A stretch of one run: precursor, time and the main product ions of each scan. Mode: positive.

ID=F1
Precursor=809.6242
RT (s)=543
Mass;relative abundance
101.0909;5
115.0736;8
115.1107;8
117.0892;25
173.1539;11
174.1569;11
175.1302;5
231.1965;11
233.1730;7
386.7927;6
387.2777;5
582.9225;5
640.4415;9
640.9402;8
641.4464;5
687.7975;6
795.5460;5
809.6126;100

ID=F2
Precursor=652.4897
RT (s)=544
Mass;relative abundance
115.1094;5
173.1506;5
174.1568;2
175.1290;2
231.1964;3
337.1058;2
626.9716;6
629.4467;2
640.9905;4
641.4914;6
641.9921;2
648.9324;7
649.4289;9
649.5048;84
649.9362;2
650.0054;100
650.5070;55
652.4822;54

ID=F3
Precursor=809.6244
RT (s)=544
Mass;relative abundance
115.1094;75
117.0920;51
157.1220;34
173.1528;87
174.1447;58
175.1271;52
231.1975;66
273.1565;30
349.2554;42
371.2349;39
424.9865;37
640.4388;61
640.9385;100
641.4541;37
801.0766;35
801.6110;42
804.0974;30
807.5428;43

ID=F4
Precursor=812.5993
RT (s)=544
Mass;relative abundance
115.0763;6
115.1108;12
116.1144;6
117.0904;8
173.1525;17
174.1556;7
175.1319;9
381.9439;5
429.2827;6
640.4435;13
640.9499;13
641.4465;6
801.6151;7
809.6100;53
809.6906;6
810.1167;100
810.6166;41
812.5923;57

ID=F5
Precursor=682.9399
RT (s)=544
Mass;relative abundance
159.1370;11
211.2204;11
282.2767;16
291.2022;11
337.1007;32
338.1048;13
365.1362;24
371.2529;10
445.2651;11
640.3620;10
640.4440;100
640.9484;53
641.4534;18
641.9520;19
668.4606;11
680.4997;14
681.0120;22
682.9341;36

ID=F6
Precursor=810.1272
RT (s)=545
Mass;relative abundance
115.1115;57
117.0891;71
159.1397;27
173.1556;100
174.1558;25
175.1298;34
206.1400;27
231.1915;53
233.1750;29
289.2389;22
371.2417;22
640.4433;53
640.9421;78
682.9055;25
682.9416;22
717.5231;22
802.1012;42
808.6211;32

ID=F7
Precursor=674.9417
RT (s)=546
Mass;relative abundance
111.1129;9
185.1409;9
214.1490;9
242.1945;9
243.1665;10
365.1287;8
567.7158;8
610.8853;8
640.3726;9
640.4436;100
640.9430;62
641.4465;32
641.9515;33
642.4630;9
671.5055;18
671.9972;14
672.4944;21
672.6072;14

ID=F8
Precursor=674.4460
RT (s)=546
Mass;relative abundance
115.1114;6
117.0892;8
415.3451;7
598.3707;7
627.4464;9
629.9659;6
640.4421;100
640.9437;89
641.4509;23
641.9527;8
654.9216;8
665.4528;7
670.9174;9
671.3948;8
671.4998;14
672.0014;11
672.7813;7
674.4385;15

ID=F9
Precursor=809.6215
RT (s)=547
Mass;relative abundance
115.0767;4
115.1117;7
117.0906;9
173.1513;10
174.1573;4
175.1317;6
231.1936;7
233.1736;5
389.2487;2
429.2744;2
444.3599;2
640.4443;9
640.9368;4
641.4506;3
735.5508;2
801.0874;3
802.6031;2
809.6140;100

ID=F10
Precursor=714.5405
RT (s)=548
Mass;relative abundance
157.1199;11
175.0854;8
330.2383;9
640.4478;46
640.9442;25
641.4446;12
641.9439;13
683.4254;9
711.4324;8
711.5402;9
711.5754;10
711.8909;11
712.0096;20
712.5037;15
712.8256;8
712.9114;9
713.0312;13
714.5334;100

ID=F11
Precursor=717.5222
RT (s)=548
Mass;relative abundance
115.1092;11
166.1296;12
220.0635;11
227.2109;11
234.1848;10
262.2019;20
369.2869;11
371.2352;19
638.4627;19
640.4421;78
640.9436;32
641.4369;20
706.0210;15
714.5373;100
715.0367;57
715.2376;11
715.5389;16
717.5176;74

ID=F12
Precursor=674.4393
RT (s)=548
Mass;relative abundance
231.1930;10
233.1743;7
241.0912;8
281.2557;13
317.2321;8
365.1265;10
444.7288;8
639.4524;7
640.4418;100
640.9435;71
641.4547;14
641.9507;19
654.9390;8
656.1917;7
663.9916;10
665.4628;9
671.4980;22
674.4390;14

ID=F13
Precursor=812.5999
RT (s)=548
Mass;relative abundance
115.1101;5
117.0904;9
173.1521;8
174.1561;3
185.1392;2
231.1941;4
233.1707;5
327.7583;2
371.2380;2
429.2800;2
640.4401;4
640.9434;3
801.1057;4
802.1135;3
809.6138;62
810.1167;100
810.6149;49
812.5925;66

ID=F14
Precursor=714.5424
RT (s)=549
Mass;relative abundance
157.1184;20
342.1727;11
358.2673;11
377.1951;14
425.3268;11
607.7195;13
640.4476;60
640.9458;40
641.4421;14
691.9177;10
695.5205;12
710.8994;10
711.0163;20
711.5072;13
712.0131;15
712.5006;32
712.9974;22
714.5378;100

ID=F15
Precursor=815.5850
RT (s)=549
Mass;relative abundance
117.0881;5
173.1528;7
175.1319;4
214.1539;6
233.1710;6
369.2557;3
640.9481;4
641.4509;4
659.4683;3
805.0776;4
811.1144;5
811.6107;8
811.6780;4
812.0919;71
812.5929;100
813.0948;46
813.5978;20
813.8666;4

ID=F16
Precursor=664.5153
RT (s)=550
Mass;relative abundance
115.1115;7
135.1164;5
173.1497;6
217.1092;5
233.1660;6
255.1542;6
627.4476;5
656.0006;9
656.5060;8
657.0032;6
657.1541;7
658.4773;8
658.8066;5
658.9808;7
659.6573;5
661.5177;9
662.8328;7
664.5074;100

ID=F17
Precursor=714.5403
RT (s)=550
Mass;relative abundance
99.0763;8
157.1227;11
175.1311;12
215.1655;8
233.1691;8
235.1485;8
266.8483;8
356.7787;7
444.6781;8
505.3325;8
640.4466;24
640.9561;17
641.4608;8
706.4785;9
712.0043;26
712.5078;11
713.0168;15
714.5345;100

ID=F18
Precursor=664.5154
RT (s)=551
Mass;relative abundance
115.0742;5
115.1117;5
117.0908;6
157.1209;4
173.1529;7
272.1938;4
327.7589;3
386.3122;3
465.3406;4
655.9988;18
656.4970;6
656.9923;3
657.0134;4
657.1379;4
658.4708;5
658.9801;5
661.9744;4
664.5101;100

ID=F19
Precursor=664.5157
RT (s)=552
Mass;relative abundance
115.1115;4
117.0900;5
173.1513;5
175.1302;3
233.1739;3
269.7164;3
270.2182;2
327.7601;2
394.8016;2
414.8125;2
627.4754;2
655.9954;16
656.4990;10
656.9998;3
658.4777;3
659.4724;3
662.4684;2
664.5100;100

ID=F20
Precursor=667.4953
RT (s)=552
Mass;relative abundance
115.1101;11
117.0888;15
173.1528;17
175.1328;3
231.1935;5
233.1746;6
243.1716;3
269.7167;4
369.2643;5
655.9976;8
656.4960;11
656.9993;7
658.4736;6
658.9701;4
664.5100;93
665.0103;100
665.5140;40
667.4891;57

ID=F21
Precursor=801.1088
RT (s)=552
Mass;relative abundance
115.1101;19
159.1379;14
173.1518;56
231.1909;45
233.1732;22
234.1759;15
289.2346;12
298.7367;16
299.2399;13
301.2195;11
327.7593;13
328.2625;13
330.2395;11
444.3408;14
559.9262;12
568.9337;11
793.5861;11
801.1005;100

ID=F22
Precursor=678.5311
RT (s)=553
Mass;relative abundance
115.1093;12
117.0897;16
173.1521;18
221.1238;6
257.2390;7
272.1951;7
337.1032;11
338.1079;9
365.1348;40
366.1401;22
667.4651;9
670.0032;11
674.9785;12
675.4714;12
675.8399;11
675.9809;6
676.2153;6
678.5244;100

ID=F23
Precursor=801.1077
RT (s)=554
Mass;relative abundance
101.0613;10
115.1106;24
117.0891;8
118.0919;10
157.1189;9
173.1521;59
174.1534;14
175.1302;11
231.1948;37
249.2021;9
289.2407;20
298.7381;12
299.2403;13
327.7642;16
347.2802;10
414.8219;8
669.4694;9
801.1011;100

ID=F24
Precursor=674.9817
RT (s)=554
Mass;relative abundance
117.0924;10
157.1272;6
173.1537;10
233.1713;10
264.7094;7
309.1923;6
333.9520;8
339.2263;7
365.1367;24
445.2531;10
656.4719;8
666.4750;11
670.0129;13
670.8848;7
670.9714;29
671.4683;34
672.5142;7
674.9734;100

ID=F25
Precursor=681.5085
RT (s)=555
Mass;relative abundance
115.1107;7
117.0898;9
173.1521;10
231.1926;7
289.2362;5
327.7656;5
337.1072;12
365.1320;13
463.3598;4
656.4961;5
670.0143;7
671.0137;5
677.9639;7
678.5256;95
678.7534;5
679.0262;100
679.5272;56
681.5034;59

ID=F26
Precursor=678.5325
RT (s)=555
Mass;relative abundance
115.1117;4
117.0897;8
173.1498;9
231.1922;6
233.1724;4
337.1002;7
365.1355;8
366.1402;3
655.9857;2
666.9700;2
670.0114;4
670.5021;5
674.9777;15
675.4757;21
675.9751;16
676.4775;9
676.9766;3
678.5259;100

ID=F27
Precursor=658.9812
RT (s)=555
Mass;relative abundance
115.1110;33
117.0904;24
173.1527;72
231.1944;35
233.1734;21
243.1747;20
269.7177;34
272.1945;20
289.2377;21
298.7376;31
299.2393;11
327.7604;20
356.7786;15
405.3186;10
655.9950;100
656.4970;86
656.9992;62
658.9739;45

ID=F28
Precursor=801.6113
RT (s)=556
Mass;relative abundance
115.1107;16
117.0899;18
173.1519;38
174.1546;12
175.1297;9
231.1932;31
269.7152;10
272.2001;9
298.7355;21
301.2156;12
327.7599;14
347.2758;16
388.2750;9
480.3896;9
669.4627;17
670.4479;10
799.5631;10
801.6031;100

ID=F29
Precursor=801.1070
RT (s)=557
Mass;relative abundance
115.1085;16
117.0895;18
173.1522;57
174.1551;17
231.1938;30
233.1726;37
269.7121;27
289.2346;22
298.7375;27
299.2453;26
327.7621;34
357.2938;15
385.7967;17
414.8250;16
669.4594;28
669.9551;17
799.5751;17
801.0990;100

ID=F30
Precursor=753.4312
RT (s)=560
Mass;relative abundance
241.1962;6
313.8559;7
365.1362;13
374.3513;6
550.3845;6
667.9783;8
669.4640;100
669.8815;9
669.9670;66
670.4680;52
670.9725;17
674.9694;8
716.4717;7
745.8338;7
746.5453;8
749.5182;10
750.5593;11
750.9410;8

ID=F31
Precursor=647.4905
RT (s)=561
Mass;relative abundance
115.1099;40
117.0906;37
157.1218;16
173.1522;100
174.1550;10
175.1310;28
176.1373;11
203.1614;12
231.1928;47
232.1990;10
233.1726;41
261.1998;12
289.2359;23
291.2160;19
337.1047;10
349.2610;15
407.3024;18
532.3952;10

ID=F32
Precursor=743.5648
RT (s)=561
Mass;relative abundance
140.0887;12
157.1181;22
632.4365;13
664.5051;16
666.9797;22
669.4650;60
669.9652;22
670.4608;19
670.5251;19
699.9125;12
716.3875;13
740.0634;14
741.0198;23
741.5317;13
741.5948;16
741.6403;12
742.0248;21
743.5571;100

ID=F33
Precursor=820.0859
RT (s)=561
Mass;relative abundance
108.0910;11
115.1097;16
117.0900;13
133.0851;14
173.1540;17
231.1955;11
233.1737;17
669.4621;21
669.9572;17
815.5749;13
816.0761;51
816.1754;11
816.5792;18
817.0782;19
817.2650;13
817.4054;13
817.6115;13
820.0815;100

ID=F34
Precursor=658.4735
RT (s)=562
Mass;relative abundance
115.1110;27
117.0901;18
173.1527;76
175.1313;14
214.1526;15
231.1941;38
233.1747;16
241.2003;22
243.1734;13
269.7174;23
272.1941;16
298.7403;28
299.2431;16
301.2166;18
327.7623;20
655.9962;85
656.4986;100
658.4768;46

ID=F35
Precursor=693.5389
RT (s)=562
Mass;relative abundance
173.1534;100
174.1582;31
208.9243;29
231.1974;29
251.1784;29
284.1619;33
348.2834;31
365.1308;44
370.2584;37
655.9893;52
685.0143;40
685.5261;46
686.0122;37
687.7522;32
691.1298;30
691.2236;31
691.4669;42
691.5170;44

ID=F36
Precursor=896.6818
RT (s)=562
Mass;relative abundance
115.1105;33
117.0882;21
173.1496;29
175.1315;27
227.2111;8
231.1928;13
233.1767;12
669.4577;10
812.0959;23
812.5922;20
813.0857;15
814.5717;34
815.0726;31
815.5728;23
816.0732;14
894.0215;15
894.0967;10
896.6793;100

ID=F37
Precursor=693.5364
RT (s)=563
Mass;relative abundance
115.1091;3
117.0889;5
173.1523;11
175.1292;4
231.1950;8
233.1721;5
270.2202;7
298.7360;8
301.2173;3
312.3181;3
469.3355;4
656.9957;3
685.0118;9
685.5167;6
685.8331;3
686.0204;4
691.0107;5
693.5293;100

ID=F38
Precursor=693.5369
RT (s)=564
Mass;relative abundance
115.1093;3
117.0905;3
173.1527;9
175.1317;3
232.1956;1
233.1759;2
291.2178;1
298.7317;2
389.2442;1
414.8217;2
445.2970;2
496.3828;1
685.0146;5
685.5192;5
686.0169;3
687.4943;3
688.0035;1
693.5298;100

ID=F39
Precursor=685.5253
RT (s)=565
Mass;relative abundance
115.0729;18
115.1117;29
117.0913;27
173.1530;39
175.1283;16
231.1944;34
233.1719;22
299.2420;17
327.7558;25
330.2333;15
356.7883;15
365.7991;15
681.5164;18
681.8582;17
683.1671;17
683.5041;18
683.8289;18
685.5173;100

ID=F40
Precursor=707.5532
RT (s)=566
Mass;relative abundance
117.0902;7
173.1534;7
227.2011;20
233.1832;8
243.0925;9
255.2296;11
283.2610;30
284.2721;9
309.1991;7
365.1331;57
366.1348;17
695.1768;7
703.9988;9
704.1780;9
704.5033;16
704.8376;7
704.9964;16
707.5442;100

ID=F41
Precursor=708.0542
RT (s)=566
Mass;relative abundance
115.1118;11
117.0899;10
173.1528;14
227.2011;19
283.2635;23
284.2611;8
334.1917;7
365.1348;47
366.1396;21
367.1450;7
699.5276;15
703.9882;7
704.4894;24
705.0026;16
705.4968;14
705.9966;15
706.4651;25
708.0462;100

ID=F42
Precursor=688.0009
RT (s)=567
Mass;relative abundance
115.1107;31
117.0900;21
173.1524;51
175.1309;18
231.1953;37
233.1737;23
269.7174;37
272.1954;20
289.2346;12
298.7415;26
327.7563;15
328.2608;12
356.7845;15
386.3002;12
685.0154;100
685.5176;68
686.0193;43
688.0027;28

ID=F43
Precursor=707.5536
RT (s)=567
Mass;relative abundance
115.1111;4
116.1124;3
117.0887;5
173.1525;9
227.2015;3
233.1776;4
283.2601;4
365.1359;13
366.1379;3
609.4024;3
695.4677;3
699.0262;3
703.9896;17
704.4966;16
704.9952;14
705.4966;6
705.9972;5
707.5438;100

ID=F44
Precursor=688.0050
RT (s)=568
Mass;relative abundance
115.1108;31
117.0913;16
173.1524;81
175.1309;17
231.1942;38
233.1738;28
241.1999;18
269.7183;23
291.2158;19
298.7380;19
299.2383;13
301.2183;11
327.7589;16
356.7859;12
685.0154;100
685.5178;85
686.0223;50
687.9971;35

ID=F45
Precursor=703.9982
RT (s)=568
Mass;relative abundance
115.1100;17
117.0890;8
137.1020;6
173.1521;24
213.1494;6
231.1944;8
233.1754;13
283.2591;7
309.2839;9
365.1362;23
366.1371;6
699.0314;7
699.9965;13
700.4924;30
700.9894;6
701.0358;8
701.5321;9
703.9948;100

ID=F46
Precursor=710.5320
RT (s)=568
Mass;relative abundance
115.1108;3
117.0904;5
173.1509;8
283.2591;6
289.2381;4
365.1365;11
685.0194;6
699.0353;4
699.5349;3
700.0286;4
701.0294;3
706.4773;4
706.9756;7
707.5471;95
707.9789;7
708.0477;100
708.5510;49
710.5299;29

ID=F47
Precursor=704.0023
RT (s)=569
Mass;relative abundance
115.1109;7
117.0894;5
173.1515;12
231.1952;5
269.7178;3
291.2207;4
365.1332;12
692.5276;3
695.9896;4
699.0300;6
699.5302;5
699.9900;27
700.4946;11
700.9941;4
701.2010;5
701.5499;5
702.1819;4
703.9976;100

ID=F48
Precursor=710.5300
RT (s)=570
Mass;relative abundance
115.1112;3
117.0909;4
173.1531;7
175.1311;3
233.1722;2
365.1355;6
685.0282;5
685.5145;3
688.5086;2
699.0306;6
699.5317;5
706.9761;4
707.4824;8
707.5480;100
708.0488;76
708.4797;2
708.5515;47
710.5256;37

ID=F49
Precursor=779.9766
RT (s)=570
Mass;relative abundance
115.1121;9
369.7919;5
467.3060;6
483.3303;5
691.5168;5
696.0094;23
696.5059;12
697.0089;9
697.3743;5
697.4774;6
698.4839;100
698.9890;76
699.4890;37
699.9871;10
700.9883;6
776.5447;6
777.2146;5
778.2527;6

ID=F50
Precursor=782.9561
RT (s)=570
Mass;relative abundance
125.0972;6
131.1004;5
173.1496;5
191.1461;5
534.3558;6
679.3990;6
679.4664;7
698.4851;100
698.9865;50
699.4922;36
699.9904;21
706.9606;8
741.4732;6
766.5387;6
779.8009;5
780.0303;6
780.9006;5
781.0872;18

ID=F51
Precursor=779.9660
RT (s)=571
Mass;relative abundance
173.1537;11
192.9476;5
445.3050;7
564.3809;6
691.7350;5
696.0121;31
696.5082;16
697.0128;15
697.5018;7
698.4870;100
698.9860;89
699.1066;5
699.4874;37
699.9886;22
751.9924;6
776.0605;10
778.0231;7
778.4409;6

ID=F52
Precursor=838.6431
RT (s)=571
Mass;relative abundance
101.0552;10
115.1079;37
117.0917;23
164.0807;9
175.1263;10
188.1395;9
231.1884;15
269.7173;9
290.2328;10
313.1903;14
549.4377;10
603.4045;12
698.4930;26
698.9893;15
797.0268;9
830.6323;10
836.6411;14
838.6345;100

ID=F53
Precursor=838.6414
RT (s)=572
Mass;relative abundance
115.1081;5
117.0940;8
173.1510;14
219.0939;4
231.1944;5
349.2609;4
395.0948;4
551.4941;5
698.4791;7
698.9914;5
710.0297;4
809.7841;4
831.1335;4
834.6107;4
836.3289;4
836.6266;4
836.9703;5
838.6349;100

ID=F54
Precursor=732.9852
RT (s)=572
Mass;relative abundance
116.0794;10
173.1502;9
202.1006;9
233.1718;9
359.2725;12
360.9401;11
687.9952;9
698.4848;100
698.7689;9
698.9882;100
699.4851;54
699.9836;18
700.4749;14
706.1465;9
712.9836;14
729.5333;12
730.0103;11
732.9794;21

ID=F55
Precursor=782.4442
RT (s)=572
Mass;relative abundance
115.1145;5
123.9366;5
365.1344;6
662.9355;5
697.0057;7
697.0571;5
697.5275;6
698.4868;100
698.9844;99
699.4855;43
699.9949;9
700.4821;13
700.9949;5
706.9716;5
740.9728;5
779.4154;5
780.6100;6
782.4334;9

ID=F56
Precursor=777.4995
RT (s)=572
Mass;relative abundance
173.1511;14
231.1977;8
693.5285;12
694.5372;9
696.0069;33
696.5067;27
697.0053;11
698.4828;100
698.9879;70
699.1583;11
699.4832;29
699.9858;23
700.4878;8
773.5833;12
774.0794;10
774.5624;11
775.0547;14
775.5553;21

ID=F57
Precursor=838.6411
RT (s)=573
Mass;relative abundance
115.1135;5
117.0885;4
118.0921;5
157.1244;3
159.1428;3
173.1532;15
185.1353;3
231.1957;11
233.1723;4
234.1706;3
291.2101;5
298.7275;3
487.3170;4
698.4863;7
698.9774;4
831.1183;3
835.0817;3
838.6342;100

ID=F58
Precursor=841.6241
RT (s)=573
Mass;relative abundance
112.1210;5
115.0735;9
115.1090;16
117.0919;5
173.1532;12
175.1309;8
231.1927;6
233.1735;9
347.2752;6
349.2506;6
486.3538;5
698.4797;7
698.9788;5
832.5786;5
838.6337;100
839.1367;99
839.6366;69
841.6124;78

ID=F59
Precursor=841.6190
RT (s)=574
Mass;relative abundance
115.1114;8
117.0912;12
173.1536;8
174.1539;7
175.1324;7
231.1945;10
232.1963;6
233.1729;6
503.3390;4
697.9851;4
698.4820;5
698.9970;4
830.1208;5
837.4711;4
838.6368;84
839.1390;100
839.6345;47
841.6124;78

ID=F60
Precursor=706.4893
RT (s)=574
Mass;relative abundance
115.1096;26
117.0889;7
173.1546;20
231.1972;14
233.1746;6
249.2092;9
365.1345;38
575.9068;6
686.0103;7
695.4708;6
695.9789;12
699.0371;15
699.5389;12
700.0286;7
703.6203;6
703.8268;10
703.9910;100
704.4995;56

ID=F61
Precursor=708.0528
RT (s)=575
Mass;relative abundance
115.1106;5
117.0896;5
173.1529;6
175.1283;4
231.1934;4
365.1331;12
366.1354;4
699.0356;4
699.5316;4
700.0345;4
704.0002;5
704.5001;16
704.8307;3
704.9974;12
705.5054;8
706.0068;6
706.4743;25
708.0470;100

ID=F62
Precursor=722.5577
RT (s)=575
Mass;relative abundance
115.1088;12
117.0879;9
137.1040;7
173.1531;15
173.2039;6
175.1332;9
218.1824;7
231.1901;9
283.2688;8
379.1742;7
414.8296;7
429.2853;10
509.3398;6
685.0049;7
718.7389;7
720.5298;13
720.7739;7
722.5502;100

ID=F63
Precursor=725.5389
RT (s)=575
Mass;relative abundance
115.1096;9
117.0917;12
173.1536;15
175.1311;9
233.1723;11
337.0940;10
357.2741;11
385.7998;10
698.9865;8
714.0474;9
715.0391;8
721.3196;12
721.5641;11
722.3123;9
722.5496;100
723.0552;70
723.5516;53
725.5307;46

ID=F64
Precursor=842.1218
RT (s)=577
Mass;relative abundance
115.1116;11
117.0895;9
159.1374;3
173.1512;18
175.1355;3
231.1935;9
233.1716;5
291.2141;3
311.2129;3
327.7562;3
349.2576;3
369.2582;6
679.4466;3
838.6353;71
839.1375;100
839.6372;63
840.1398;28
842.1119;37

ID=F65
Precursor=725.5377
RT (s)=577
Mass;relative abundance
115.1105;8
117.0880;11
173.1531;13
175.1299;4
231.1932;8
289.2339;4
365.1369;4
369.7941;3
429.2777;3
621.4100;4
714.0381;12
715.0389;4
715.5385;4
722.0575;4
722.5504;100
723.0510;83
723.5533;41
725.5295;45

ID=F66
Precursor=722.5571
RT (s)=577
Mass;relative abundance
115.0742;2
115.1111;6
117.0901;6
119.0862;2
173.1535;6
175.1300;3
231.1939;3
233.1748;3
233.2103;2
291.2147;2
298.7367;2
327.7594;2
429.2728;2
714.0303;8
714.5407;6
715.0478;2
720.7682;2
722.5504;100

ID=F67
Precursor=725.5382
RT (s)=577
Mass;relative abundance
115.1097;14
117.0901;12
119.0841;4
173.1523;13
174.1545;4
175.1312;8
231.1931;6
427.3008;7
679.4570;3
714.0295;7
714.5348;8
716.5157;3
717.9985;3
722.5486;100
723.0529;92
723.4633;3
723.5555;53
725.5305;44

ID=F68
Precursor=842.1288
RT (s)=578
Mass;relative abundance
115.1107;10
117.0895;10
173.1516;23
174.1539;5
175.1320;7
231.1932;9
232.1974;4
233.1749;8
234.1752;4
298.7366;4
369.2654;3
830.1076;4
830.6188;4
838.6326;77
839.0440;4
839.1361;100
839.6381;56
840.1370;36

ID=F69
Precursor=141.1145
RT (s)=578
Mass;relative abundance
98.0696;14
112.0858;45
113.0889;8
115.9629;4
121.0356;5
141.1126;100

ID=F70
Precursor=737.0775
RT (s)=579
Mass;relative abundance
115.0707;9
116.0753;9
117.0904;8
177.1644;10
186.1621;10
192.9475;8
227.2016;13
233.1696;16
237.2140;9
255.2305;12
466.8796;9
733.5431;17
733.8247;10
734.0135;10
734.2236;9
734.5242;11
735.4918;36
737.0669;100

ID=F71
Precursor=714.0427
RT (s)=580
Mass;relative abundance
115.1102;13
117.0875;23
173.1527;61
174.1570;20
231.1914;28
233.1746;29
250.2051;11
270.2180;20
298.7387;20
299.7377;11
327.7622;14
328.2612;14
386.3003;13
415.3240;12
463.3630;13
502.3933;11
710.5156;14
714.0344;100

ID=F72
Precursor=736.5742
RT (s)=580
Mass;relative abundance
116.1138;8
173.1524;13
201.1296;4
280.1571;4
283.2718;4
313.7323;4
325.0952;4
452.8784;4
714.6096;4
728.5781;7
732.6361;4
733.0247;17
733.5106;21
734.0278;9
734.5165;9
734.6497;5
735.0037;5
736.5665;100

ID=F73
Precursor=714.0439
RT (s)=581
Mass;relative abundance
115.1107;25
117.0895;11
173.1524;45
175.1301;11
231.1942;26
232.1966;7
233.1730;15
234.1777;7
249.2080;7
269.7168;16
272.1951;6
289.2357;12
298.7393;16
327.7584;10
347.2773;9
356.7804;7
414.8284;7
714.0378;100

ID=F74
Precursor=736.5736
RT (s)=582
Mass;relative abundance
115.1103;7
117.0906;5
157.1240;4
173.1528;6
175.1339;3
233.1748;4
291.2194;3
304.2270;3
367.2646;3
714.0248;3
728.0551;3
728.5516;5
733.0152;20
733.5207;14
734.0204;23
734.5185;7
735.0166;4
736.5671;100

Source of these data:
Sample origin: Homo sapiens
Instrument: maXis
Material: skin swab
Data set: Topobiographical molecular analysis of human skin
